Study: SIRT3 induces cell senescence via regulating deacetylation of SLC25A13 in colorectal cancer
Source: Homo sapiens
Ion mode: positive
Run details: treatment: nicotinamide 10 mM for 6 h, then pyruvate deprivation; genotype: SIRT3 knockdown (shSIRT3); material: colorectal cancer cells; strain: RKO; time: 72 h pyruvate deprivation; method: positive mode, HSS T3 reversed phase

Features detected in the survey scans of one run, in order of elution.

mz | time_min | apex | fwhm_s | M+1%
303.882 | 7.86 | 3.6e5 | 7 | -
128.950 | 7.88 | 3.8e6 | 67 | -
219.018 | 7.88 | 9.8e5 | 96 | -
203.971 | 7.88 | 3.7e5 | 28 | -
242.033 | 7.88 | 3.2e5 | 37 | -
186.955 | 7.89 | 3.0e6 | 24 | 5
184.985 | 7.89 | 2.9e6 | 248 | -
405.007 | 7.89 | 1.6e6 | 5 | -
608.086 | 7.89 | 7.4e5 | 5 | -
205.986 | 7.89 | 4.2e5 | 107 | -
117.934 | 7.89 | 3.0e5 | 105 | -
124.039 | 7.91 | 1.9e6 | 113 | -
163.939 | 7.91 | 1.7e6 | 43 | -
255.230 | 7.91 | 9.5e5 | 375 | -
181.950 | 7.91 | 8.0e5 | 17 | -
204.966 | 7.91 | 5.3e5 | 17 | -
115.039 | 7.92 | 2.0e6 | 9 | -
388.107 | 7.94 | 4.7e6 | 5 | 29
307.082 | 7.94 | 4.7e6 | 4 | 22
413.085 | 7.94 | 3.0e6 | 17 | 29
371.602 | 7.94 | 3.0e6 | 4 | -
364.063 | 7.94 | 2.6e6 | 4 | -
335.094 | 7.94 | 2.5e6 | 3 | -
314.090 | 7.94 | 2.5e6 | 4 | -
364.115 | 7.94 | 2.4e6 | 4 | -
343.092 | 7.94 | 2.2e6 | 5 | -
133.049 | 7.94 | 1.9e6 | 4 | -
128.045 | 7.94 | 1.4e6 | 4 | -
475.158 | 7.94 | 1.4e6 | 3 | -
267.143 | 7.94 | 1.4e6 | 5 | -
233.050 | 7.94 | 1.4e6 | 6 | -
389.083 | 7.94 | 1.0e6 | 4 | -
307.120 | 7.94 | 9.9e5 | 3 | -
336.084 | 7.94 | 8.2e5 | 3 | -
225.122 | 7.94 | 8.1e5 | 5 | -
150.057 | 7.94 | 8.1e5 | 3 | -
126.066 | 7.94 | 8.0e5 | 4 | -
150.054 | 7.94 | 7.4e5 | 4 | -
440.131 | 7.94 | 7.1e5 | 6 | -
244.164 | 7.94 | 6.8e5 | 4 | -
458.221 | 7.94 | 6.8e5 | 3 | -
252.108 | 7.95 | 5.0e6 | 3 | -
270.143 | 7.95 | 4.6e6 | 4 | -
240.093 | 7.95 | 4.4e6 | 3 | -
485.233 | 7.95 | 4.4e6 | 3 | -
400.144 | 7.95 | 4.3e6 | 3 | -
238.083 | 7.95 | 4.0e6 | 3 | -
356.118 | 7.95 | 3.4e6 | 4 | -
362.100 | 7.95 | 3.4e6 | 4 | -
253.092 | 7.95 | 3.3e6 | 4 | -
119.035 | 7.95 | 2.8e6 | 4 | -
270.083 | 7.95 | 2.6e6 | 3 | -
127.050 | 7.95 | 2.6e6 | 3 | -
342.164 | 7.95 | 2.4e6 | 3 | -
278.611 | 7.95 | 2.4e6 | 3 | -
745.197 | 7.95 | 2.3e6 | 3 | -
114.055 | 7.95 | 2.3e6 | 10 | -
330.058 | 7.95 | 2.2e6 | 3 | -
222.111 | 7.95 | 1.9e6 | 6 | -
348.068 | 7.95 | 1.9e6 | 3 | -
251.615 | 7.95 | 1.9e6 | 3 | -
189.122 | 7.95 | 1.8e6 | 3 | -
193.067 | 7.95 | 1.6e6 | 4 | -
401.212 | 7.95 | 1.5e6 | 4 | -
304.094 | 7.95 | 1.5e6 | 3 | -
731.280 | 7.95 | 1.5e6 | 3 | -
435.152 | 7.95 | 1.5e6 | 3 | -
613.155 | 7.95 | 1.5e6 | 3 | -
373.206 | 7.95 | 1.4e6 | 4 | -
182.080 | 7.95 | 1.4e6 | 5 | -
314.169 | 7.95 | 1.4e6 | 4 | -
207.638 | 7.95 | 1.4e6 | 3 | -
612.123 | 7.95 | 1.3e6 | 4 | -
321.121 | 7.95 | 1.3e6 | 3 | -
371.190 | 7.95 | 1.3e6 | 4 | -
430.227 | 7.95 | 1.2e6 | 3 | -
451.147 | 7.95 | 1.2e6 | 5 | -
593.244 | 7.95 | 1.2e6 | 6 | -
499.114 | 7.95 | 1.1e6 | 3 | -
327.164 | 7.95 | 1.1e6 | 3 | -
328.148 | 7.95 | 1.0e6 | 4 | -
375.113 | 7.95 | 9.8e5 | 3 | -
356.100 | 7.95 | 9.8e5 | 5 | -
213.122 | 7.95 | 9.2e5 | 5 | -
364.097 | 7.95 | 9.0e5 | 3 | -
479.178 | 7.95 | 8.8e5 | 3 | -
491.251 | 7.95 | 8.3e5 | 3 | -
378.079 | 7.95 | 7.9e5 | 4 | -
108.081 | 7.95 | 7.7e5 | 4 | -
244.080 | 7.95 | 7.6e5 | 6 | -
401.128 | 7.95 | 6.6e5 | 3 | -
181.084 | 7.95 | 5.4e5 | 7 | -
262.164 | 7.97 | 5.0e6 | 3 | -
472.238 | 7.97 | 4.9e6 | 3 | -
132.101 | 7.97 | 4.7e6 | 5 | -
566.192 | 7.97 | 4.2e6 | 3 | -
355.092 | 7.97 | 3.1e6 | 5 | 39
305.079 | 7.97 | 2.5e6 | 3 | -
215.138 | 7.97 | 2.0e6 | 4 | -
217.154 | 7.97 | 1.8e6 | 4 | -
243.133 | 7.97 | 1.8e6 | 3 | -
99.512 | 7.97 | 1.7e6 | 8 | -
253.117 | 7.97 | 1.6e6 | 4 | -
86.097 | 7.97 | 1.5e6 | 8 | -
151.096 | 7.97 | 1.5e6 | 6 | -
264.143 | 7.97 | 1.2e6 | 4 | -
218.138 | 7.97 | 1.2e6 | 3 | -
481.103 | 7.97 | 1.1e6 | 4 | -
509.152 | 7.97 | 9.8e5 | 3 | -
341.180 | 7.97 | 9.5e5 | 5 | -
272.090 | 7.97 | 8.8e5 | 4 | -
351.039 | 7.97 | 8.8e5 | 3 | -
422.120 | 7.97 | 8.3e5 | 3 | -
329.180 | 7.97 | 7.9e5 | 4 | -
410.164 | 7.97 | 7.7e5 | 3 | -
221.641 | 7.97 | 7.4e5 | 4 | -
361.170 | 7.97 | 6.9e5 | 8 | -
189.114 | 7.97 | 6.2e5 | 4 | -
122.096 | 7.98 | 3.7e6 | 4 | -
297.107 | 7.98 | 3.4e6 | 3 | -
322.105 | 7.98 | 3.2e6 | 3 | -
568.135 | 7.98 | 2.4e6 | 4 | -
276.100 | 7.98 | 2.1e6 | 3 | -
368.143 | 7.98 | 2.1e6 | 3 | -
497.113 | 7.98 | 1.8e6 | 3 | -
367.196 | 7.98 | 1.5e6 | 4 | -
461.131 | 7.98 | 1.5e6 | 3 | -
151.061 | 7.98 | 1.4e6 | 6 | -
296.122 | 7.98 | 1.3e6 | 3 | -
332.180 | 7.98 | 1.2e6 | 3 | -
241.073 | 7.98 | 1.2e6 | 3 | -
234.096 | 7.98 | 1.0e6 | 3 | -
407.226 | 7.98 | 9.7e5 | 5 | -
257.112 | 7.98 | 9.4e5 | 6 | -
316.184 | 7.98 | 8.8e5 | 5 | -
387.185 | 7.98 | 8.1e5 | 4 | -
332.588 | 7.99 | 4.6e6 | 3 | -
172.060 | 7.99 | 4.1e6 | 3 | -
208.132 | 7.99 | 4.0e6 | 3 | -
272.159 | 7.99 | 3.7e6 | 3 | -
283.102 | 7.99 | 3.1e6 | 3 | -
533.152 | 7.99 | 3.0e6 | 3 | -
493.105 | 7.99 | 2.9e6 | 4 | -
378.131 | 7.99 | 2.7e6 | 5 | -
485.356 | 7.99 | 2.2e6 | 5 | -
283.599 | 7.99 | 1.7e6 | 3 | -
480.119 | 7.99 | 1.6e6 | 3 | -
267.126 | 7.99 | 1.5e6 | 3 | -
378.061 | 7.99 | 1.3e6 | 4 | -
209.091 | 7.99 | 1.2e6 | 4 | -
90.526 | 7.99 | 1.2e6 | 92 | -
281.112 | 7.99 | 1.0e6 | 3 | -
302.170 | 7.99 | 8.1e5 | 4 | -
362.154 | 7.99 | 7.2e5 | 3 | -
256.079 | 7.99 | 6.7e5 | 3 | -
664.168 | 8.01 | 4.9e6 | 3 | -
250.127 | 8.01 | 4.5e6 | 3 | -
154.060 | 8.01 | 4.0e6 | 4 | -
112.050 | 8.01 | 3.5e6 | 4 | -
82.065 | 8.01 | 3.4e6 | 192 | -
204.086 | 8.01 | 3.2e6 | 4 | -
220.080 | 8.01 | 3.0e6 | 3 | -
158.080 | 8.01 | 2.8e6 | 4 | -
283.073 | 8.01 | 2.8e6 | 3 | -
279.099 | 8.01 | 2.3e6 | 3 | -
280.128 | 8.01 | 1.9e6 | 3 | -
204.122 | 8.01 | 1.6e6 | 6 | -
267.107 | 8.01 | 1.5e6 | 3 | -
140.070 | 8.01 | 1.5e6 | 9 | -
138.054 | 8.01 | 1.4e6 | 5 | -
498.267 | 8.01 | 1.3e6 | 3 | -
408.104 | 8.01 | 1.2e6 | 4 | -
271.139 | 8.01 | 1.0e6 | 6 | -
158.117 | 8.01 | 9.2e5 | 17 | -
287.105 | 8.01 | 8.0e5 | 7 | -
319.148 | 8.01 | 5.6e5 | 5 | -
243.096 | 8.02 | 5.1e6 | 3 | -
93.070 | 8.02 | 4.5e6 | 4 | -
77.039 | 8.02 | 4.4e6 | 4 | -
384.113 | 8.02 | 4.3e6 | 3 | -
415.205 | 8.02 | 4.2e6 | 3 | -
79.054 | 8.02 | 4.0e6 | 3 | -
121.078 | 8.02 | 3.5e6 | 3 | -
221.169 | 8.02 | 2.7e6 | 4 | -
219.133 | 8.02 | 2.7e6 | 3 | -
102.046 | 8.02 | 2.3e6 | 3 | -
119.073 | 8.02 | 2.2e6 | 3 | -
310.127 | 8.02 | 2.1e6 | 3 | -
384.770 | 8.02 | 2.0e6 | 6 | 70
295.127 | 8.02 | 2.0e6 | 3 | -
144.080 | 8.02 | 1.4e6 | 3 | -
449.222 | 8.02 | 1.4e6 | 4 | -
304.131 | 8.02 | 1.3e6 | 4 | -
264.100 | 8.02 | 1.2e6 | 4 | -
483.119 | 8.02 | 1.0e6 | 5 | -
438.115 | 8.02 | 1.0e6 | 6 | -
452.131 | 8.02 | 5.3e5 | 4 | -
274.091 | 8.04 | 3.8e6 | 4 | -
740.353 | 8.04 | 3.5e6 | 4 | -
578.300 | 8.04 | 3.0e6 | 4 | -
105.070 | 8.04 | 2.4e6 | 4 | -
688.152 | 8.04 | 2.0e6 | 5 | -
192.137 | 8.04 | 1.9e6 | 4 | -
246.096 | 8.04 | 1.8e6 | 3 | -
542.682 | 8.04 | 1.6e6 | 3 | -
293.115 | 8.04 | 1.4e6 | 3 | -
311.122 | 8.04 | 1.3e6 | 6 | -
344.180 | 8.04 | 9.8e5 | 8 | -
333.164 | 8.04 | 5.0e5 | 11 | -
96.841 | 8.05 | 4.7e6 | 5 | -
585.371 | 8.05 | 4.5e6 | 4 | -
292.101 | 8.05 | 4.2e6 | 4 | 50
470.720 | 8.05 | 3.8e6 | 3 | 45
584.202 | 8.05 | 3.7e6 | 3 | -
709.644 | 8.05 | 3.6e6 | 3 | -
360.200 | 8.05 | 3.0e6 | 3 | -
267.096 | 8.05 | 2.5e6 | 3 | -
330.200 | 8.05 | 2.3e6 | 4 | -
242.174 | 8.05 | 2.2e6 | 3 | -
263.683 | 8.05 | 2.2e6 | 4 | -
312.190 | 8.05 | 2.1e6 | 3 | -
187.143 | 8.05 | 2.0e6 | 3 | -
344.580 | 8.05 | 1.9e6 | 4 | -
475.147 | 8.05 | 1.8e6 | 4 | -
454.153 | 8.05 | 1.7e6 | 4 | -
228.086 | 8.05 | 1.6e6 | 3 | -
260.159 | 8.05 | 1.5e6 | 6 | -
290.115 | 8.05 | 1.4e6 | 3 | -
419.121 | 8.05 | 1.3e6 | 4 | -
316.149 | 8.05 | 1.1e6 | 3 | -
358.195 | 8.05 | 1.1e6 | 6 | -
280.117 | 8.06 | 5.3e6 | 4 | -
195.122 | 8.06 | 5.1e6 | 5 | -
621.440 | 8.06 | 4.9e6 | 3 | -
828.085 | 8.06 | 4.8e6 | 3 | 84
828.252 | 8.06 | 4.1e6 | 3 | -
189.123 | 8.06 | 4.1e6 | 3 | -
203.138 | 8.06 | 3.6e6 | 4 | -
233.149 | 8.06 | 2.9e6 | 4 | -
621.566 | 8.06 | 2.7e6 | 3 | -
828.586 | 8.06 | 2.2e6 | 3 | -
217.104 | 8.06 | 2.1e6 | 3 | -
237.122 | 8.06 | 2.0e6 | 5 | -
593.056 | 8.06 | 1.9e6 | 3 | -
279.685 | 8.06 | 1.8e6 | 3 | -
346.221 | 8.06 | 1.6e6 | 4 | -
677.347 | 8.06 | 1.3e6 | 3 | -
677.777 | 8.06 | 1.3e6 | 3 | -
592.805 | 8.06 | 1.2e6 | 3 | -
201.122 | 8.06 | 9.8e5 | 8 | -
369.211 | 8.06 | 9.0e5 | 4 | -
375.185 | 8.06 | 7.3e5 | 11 | -
267.783 | 8.06 | 7.0e5 | 5 | -
317.180 | 8.06 | 4.7e5 | 5 | -
236.094 | 8.08 | 4.6e6 | 3 | -
112.076 | 8.08 | 4.0e6 | 3 | -
823.758 | 8.08 | 3.5e6 | 3 | -
618.321 | 8.08 | 3.4e6 | 3 | -
271.176 | 8.08 | 2.3e6 | 3 | -
288.687 | 8.08 | 2.1e6 | 3 | -
617.694 | 8.08 | 1.6e6 | 5 | -
495.254 | 8.08 | 1.5e6 | 6 | -
618.572 | 8.08 | 1.5e6 | 3 | -
275.512 | 8.08 | 1.4e6 | 3 | -
275.159 | 8.08 | 1.4e6 | 5 | -
224.080 | 8.08 | 1.4e6 | 4 | -
136.112 | 8.08 | 1.2e6 | 6 | -
246.144 | 8.08 | 1.1e6 | 7 | -
288.601 | 8.08 | 8.9e5 | 3 | -
315.202 | 8.08 | 8.9e5 | 4 | -
275.105 | 8.08 | 8.4e5 | 5 | -
435.280 | 8.08 | 8.2e5 | 4 | -
273.107 | 8.08 | 7.8e5 | 3 | -
736.362 | 8.08 | 7.5e5 | 3 | -
227.102 | 8.08 | 7.2e5 | 3 | -
706.794 | 8.08 | 7.0e5 | 4 | -
304.863 | 8.08 | 6.7e5 | 4 | -
169.096 | 8.08 | 5.3e5 | 5 | -
184.096 | 8.09 | 4.7e6 | 3 | -
461.208 | 8.09 | 2.7e6 | 3 | -
90.055 | 8.09 | 2.5e6 | 8 | -
394.162 | 8.09 | 2.0e6 | 3 | -
281.098 | 8.09 | 1.8e6 | 3 | -
314.090 | 8.09 | 1.4e6 | 5 | -
348.175 | 8.09 | 1.4e6 | 4 | -
988.108 | 8.09 | 1.3e6 | 3 | -
406.126 | 8.09 | 9.9e5 | 7 | -
258.072 | 8.09 | 8.4e5 | 4 | -
314.054 | 8.09 | 8.1e5 | 4 | -
758.568 | 8.09 | 7.5e5 | 4 | -
366.164 | 8.09 | 5.3e5 | 4 | -
125.071 | 8.09 | 3.9e5 | 5 | -
323.526 | 8.11 | 4.2e6 | 4 | 50
100.076 | 8.11 | 2.4e6 | 8 | -
318.164 | 8.11 | 1.9e6 | 12 | -
484.786 | 8.11 | 1.3e6 | 4 | -
100.112 | 8.11 | 1.2e6 | 4 | -
376.169 | 8.11 | 1.1e6 | 6 | -
253.117 | 8.11 | 1.1e6 | 4 | -
295.164 | 8.11 | 8.5e5 | 8 | -
332.180 | 8.11 | 8.2e5 | 4 | -
527.178 | 8.11 | 7.9e5 | 4 | -
281.148 | 8.11 | 6.5e5 | 9 | -
334.138 | 8.11 | 6.3e5 | 4 | -
305.169 | 8.11 | 5.8e5 | 7 | -
83.049 | 8.11 | 5.1e5 | 4 | -
83.086 | 8.11 | 4.3e5 | 16 | -
146.961 | 8.11 | 3.3e5 | 8 | -
292.191 | 8.12 | 2.6e6 | 4 | -
264.093 | 8.12 | 2.6e6 | 5 | -
343.197 | 8.12 | 2.4e6 | 5 | -
292.441 | 8.12 | 2.2e6 | 5 | -
505.157 | 8.12 | 2.1e6 | 4 | -
441.786 | 8.12 | 2.1e6 | 4 | 68
367.148 | 8.12 | 1.4e6 | 5 | -
389.251 | 8.12 | 1.1e6 | 5 | 85
306.110 | 8.12 | 1.1e6 | 4 | -
263.068 | 8.12 | 8.0e5 | 4 | -
253.082 | 8.12 | 6.6e5 | 4 | -
685.386 | 8.12 | 6.3e5 | 4 | -
300.190 | 8.12 | 5.9e5 | 7 | -
131.974 | 8.12 | 3.8e5 | 56 | -
239.148 | 8.14 | 4.8e6 | 4 | -
286.175 | 8.14 | 4.3e6 | 5 | 14
280.184 | 8.14 | 2.5e6 | 5 | 40
295.127 | 8.14 | 2.4e6 | 5 | -
599.387 | 8.14 | 2.1e6 | 5 | 37
402.210 | 8.14 | 2.0e6 | 4 | -
256.174 | 8.14 | 1.8e6 | 4 | -
245.058 | 8.14 | 1.1e6 | 10 | -
261.130 | 8.14 | 9.7e5 | 4 | -
254.641 | 8.14 | 7.7e5 | 4 | -
260.090 | 8.14 | 6.2e5 | 6 | -
388.915 | 8.14 | 5.7e5 | 4 | -
357.211 | 8.14 | 5.5e5 | 6 | -
401.201 | 8.14 | 5.1e5 | 8 | -
126.091 | 8.14 | 4.6e5 | 5 | -
262.117 | 8.14 | 4.1e5 | 5 | -
325.087 | 8.14 | 3.5e5 | 5 | -
222.111 | 8.15 | 5.0e6 | 4 | -
231.169 | 8.15 | 4.8e6 | 7 | 12
246.126 | 8.15 | 3.9e6 | 4 | -
243.096 | 8.15 | 3.3e6 | 5 | -
172.132 | 8.15 | 2.4e6 | 5 | -
424.206 | 8.15 | 2.3e6 | 3 | -
143.072 | 8.15 | 2.1e6 | 7 | -
326.206 | 8.15 | 1.8e6 | 5 | 20
376.149 | 8.15 | 1.7e6 | 4 | -
117.056 | 8.15 | 1.7e6 | 5 | -
304.131 | 8.15 | 1.6e6 | 4 | -
304.149 | 8.15 | 1.6e6 | 5 | -
226.070 | 8.15 | 1.3e6 | 5 | -
271.844 | 8.15 | 1.1e6 | 4 | -
289.093 | 8.15 | 9.2e5 | 5 | -
446.236 | 8.15 | 7.2e5 | 5 | -
577.178 | 8.15 | 7.0e5 | 5 | -
281.435 | 8.15 | 6.8e5 | 5 | -
338.201 | 8.15 | 5.1e5 | 4 | -
365.210 | 8.15 | 4.6e5 | 5 | -
198.075 | 8.15 | 4.6e5 | 8 | -
111.055 | 8.15 | 3.7e5 | 129 | -
304.101 | 8.15 | 3.3e5 | 5 | -
337.138 | 8.17 | 4.0e6 | 5 | 23
328.198 | 8.17 | 3.3e6 | 4 | 63
170.059 | 8.17 | 3.3e6 | 4 | -
422.120 | 8.17 | 2.7e6 | 4 | -
278.184 | 8.17 | 2.7e6 | 5 | 39
244.153 | 8.17 | 2.5e6 | 4 | -
130.065 | 8.17 | 2.3e6 | 5 | -
160.075 | 8.17 | 2.2e6 | 4 | -
206.094 | 8.17 | 2.2e6 | 4 | -
244.080 | 8.17 | 1.9e6 | 5 | -
262.200 | 8.17 | 1.7e6 | 4 | -
176.073 | 8.17 | 1.7e6 | 7 | -
170.080 | 8.17 | 1.5e6 | 6 | -
333.073 | 8.17 | 1.4e6 | 4 | -
142.086 | 8.17 | 1.4e6 | 5 | -
417.103 | 8.17 | 1.1e6 | 4 | -
307.131 | 8.17 | 1.1e6 | 5 | -
115.054 | 8.17 | 1.1e6 | 4 | -
216.086 | 8.17 | 9.7e5 | 5 | -
142.064 | 8.17 | 9.7e5 | 4 | -
473.176 | 8.17 | 9.7e5 | 5 | -
176.037 | 8.17 | 8.2e5 | 4 | -
519.173 | 8.17 | 5.4e5 | 6 | -
265.674 | 8.17 | 5.2e5 | 5 | -
290.085 | 8.17 | 5.1e5 | 4 | -
374.577 | 8.17 | 3.7e5 | 7 | -
549.183 | 8.17 | 3.2e5 | 4 | -
237.087 | 8.17 | 3.1e5 | 5 | -
283.174 | 8.18 | 2.1e6 | 5 | -
427.155 | 8.18 | 1.2e6 | 4 | -
383.227 | 8.18 | 1.1e6 | 5 | -
305.156 | 8.18 | 1.1e6 | 3 | -
335.089 | 8.18 | 1.0e6 | 3 | -
238.106 | 8.18 | 9.6e5 | 12 | -
306.602 | 8.18 | 9.0e5 | 5 | -
274.163 | 8.18 | 9.0e5 | 4 | -
478.183 | 8.18 | 6.4e5 | 5 | -
301.174 | 8.18 | 4.4e5 | 5 | -
